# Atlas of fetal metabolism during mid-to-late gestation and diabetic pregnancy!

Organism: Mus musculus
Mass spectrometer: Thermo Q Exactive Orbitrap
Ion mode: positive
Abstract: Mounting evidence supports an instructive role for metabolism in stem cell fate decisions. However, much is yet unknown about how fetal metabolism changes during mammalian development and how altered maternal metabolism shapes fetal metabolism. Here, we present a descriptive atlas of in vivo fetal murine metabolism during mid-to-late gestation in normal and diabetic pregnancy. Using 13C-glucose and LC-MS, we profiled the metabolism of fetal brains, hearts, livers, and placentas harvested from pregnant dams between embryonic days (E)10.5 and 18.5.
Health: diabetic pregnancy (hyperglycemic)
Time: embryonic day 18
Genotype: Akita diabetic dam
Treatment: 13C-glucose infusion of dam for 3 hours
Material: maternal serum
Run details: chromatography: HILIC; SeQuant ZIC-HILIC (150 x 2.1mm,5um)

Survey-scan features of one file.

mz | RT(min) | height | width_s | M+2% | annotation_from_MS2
532.353 | 1.36 | 1.7e6 | 12 | - |
590.359 | 1.36 | 1.3e6 | 12 | - |
504.322 | 1.42 | 5.1e7 | 23 | 6 |
389.252 | 1.42 | 2.5e6 | 15 | - |
294.860 | 1.42 | 2.2e6 | 15 | - |
904.588 | 1.42 | 2.0e6 | 20 | - |
487.295 | 1.42 | 1.5e6 | 20 | - |
263.683 | 1.42 | 1.2e6 | 12 | - |
292.442 | 1.42 | 1.1e6 | 12 | - |
334.477 | 1.42 | 1.1e6 | 12 | - |
637.302 | 1.42 | 1.0e6 | 23 | - |
363.236 | 1.42 | 1.0e6 | 12 | - |
292.191 | 1.42 | 9.8e5 | 12 | - |
72.703 | 1.42 | 8.9e5 | 14 | - |
362.985 | 1.42 | 7.7e5 | 12 | - |
801.549 | 1.42 | 7.4e5 | 15 | - |
672.340 | 1.42 | 7.0e5 | 28 | - |
384.581 | 1.42 | 6.0e5 | 17 | - |
654.329 | 1.47 | 1.6e7 | 20 | 8 |
256.850 | 1.47 | 3.6e6 | 14 | - |
351.242 | 1.47 | 2.1e6 | 17 | - |
832.582 | 1.47 | 1.6e6 | 20 | - |
638.335 | 1.47 | 1.1e6 | 23 | - |
327.336 | 1.47 | 8.2e5 | 72 | - |
290.188 | 1.47 | 8.1e5 | 12 | - |
434.779 | 1.47 | 7.2e5 | 31 | - |
540.424 | 1.47 | 6.3e5 | 28 | - |
338.340 | 1.47 | 5.4e5 | 34 | - |
483.645 | 1.47 | 5.4e5 | 12 | - |
350.205 | 1.47 | 4.6e5 | 20 | - |
820.582 | 1.47 | 4.6e5 | 25 | - |
764.520 | 1.47 | 4.5e5 | 17 | - |
902.578 | 1.47 | 4.0e5 | 17 | - |
806.566 | 1.51 | 2.4e7 | 25 | 19 | PC 38:6, C46H80NO8P [M+H]+
758.566 | 1.51 | 1.8e7 | 28 | 20 | PC 34:2, C42H80NO8P [M+H]+
834.597 | 1.51 | 9.6e6 | 25 | 18 | PC 40:6, C48H84NO8P [M+H]+
768.566 | 1.51 | 8.5e6 | 23 | 16 |
782.566 | 1.51 | 8.3e6 | 28 | 30 |
810.598 | 1.51 | 6.9e6 | 28 | 18 | PC 38:4, C46H84NO8P [M+H]+
786.598 | 1.51 | 6.7e6 | 31 | 15 | PC 36:2, C44H84NO8P [M+H]+
282.229 | 1.51 | 6.4e6 | 39 | - |
310.309 | 1.51 | 5.5e6 | 37 | - |
384.771 | 1.51 | 5.2e6 | 25 | - |
918.574 | 1.51 | 4.6e6 | 23 | 25 |
300.198 | 1.51 | 3.4e6 | 25 | - |
282.291 | 1.51 | 2.3e6 | 25 | - |
441.786 | 1.51 | 1.9e6 | 28 | - |
282.344 | 1.51 | 1.6e6 | 19 | - |
593.596 | 1.51 | 1.5e6 | 22 | - |
526.359 | 1.51 | 1.3e6 | 23 | - |
89.618 | 1.51 | 1.2e6 | 23 | - |
468.189 | 1.51 | 1.2e6 | 25 | - |
583.376 | 1.51 | 1.0e6 | 17 | - |
780.551 | 1.51 | 1.0e6 | 25 | - |
84.285 | 1.51 | 9.0e5 | 25 | - |
445.634 | 1.51 | 8.7e5 | 20 | - |
756.551 | 1.51 | 8.5e5 | 28 | - |
619.611 | 1.51 | 7.8e5 | 22 | - |
283.295 | 1.51 | 7.5e5 | 33 | - |
312.324 | 1.51 | 7.1e5 | 28 | - |
563.734 | 1.51 | 6.7e5 | 19 | - |
89.729 | 1.51 | 6.6e5 | 23 | - |
85.396 | 1.51 | 5.5e5 | 17 | - |
92.732 | 1.51 | 4.4e5 | 25 | - |
279.158 | 1.51 | 4.4e5 | 36 | - |
973.584 | 1.51 | 4.3e5 | 15 | - |
84.396 | 1.51 | 4.2e5 | 28 | - |
284.293 | 1.56 | 2.3e7 | 33 | 2 |
591.580 | 1.56 | 6.4e6 | 31 | - |
265.252 | 1.56 | 5.1e6 | 33 | - |
466.174 | 1.56 | 2.9e6 | 25 | - |
282.299 | 1.56 | 2.2e6 | 33 | - |
247.241 | 1.56 | 1.4e6 | 33 | - |
282.252 | 1.56 | 1.2e6 | 36 | - |
564.414 | 1.56 | 1.1e6 | 31 | - |
766.550 | 1.56 | 9.6e5 | 22 | - |
667.947 | 1.56 | 7.4e5 | 14 | - |
325.320 | 1.56 | 6.9e5 | 25 | - |
730.418 | 1.56 | 6.8e5 | 17 | - |
341.315 | 1.56 | 6.5e5 | 30 | - |
577.565 | 1.56 | 5.4e5 | 19 | - |
86.951 | 1.56 | 4.7e5 | 31 | - |
141.136 | 1.56 | 4.2e5 | 25 | - |
916.558 | 1.56 | 4.1e5 | 11 | - |
70.820 | 1.56 | 4.0e5 | 33 | - |
363.259 | 1.56 | 3.8e5 | 33 | - |
282.278 | 1.60 | 9.0e8 | 33 | 2 |
563.549 | 1.60 | 5.4e8 | 31 | 9 |
561.533 | 1.60 | 8.8e7 | 28 | - |
299.304 | 1.60 | 4.8e7 | 33 | 2 | C18H39N2O+
263.236 | 1.60 | 6.5e6 | 30 | - | C18H31O+
280.315 | 1.60 | 1.6e6 | 36 | - |
599.388 | 1.60 | 1.3e6 | 25 | - |
564.700 | 1.60 | 1.3e6 | 31 | - |
140.885 | 1.60 | 1.2e6 | 31 | - |
184.169 | 1.60 | 8.3e5 | 25 | - |
589.564 | 1.60 | 8.2e5 | 14 | - |
280.276 | 1.60 | 8.1e5 | 28 | - |
540.552 | 1.60 | 7.8e5 | 30 | - |
703.572 | 1.60 | 7.7e5 | 31 | - |
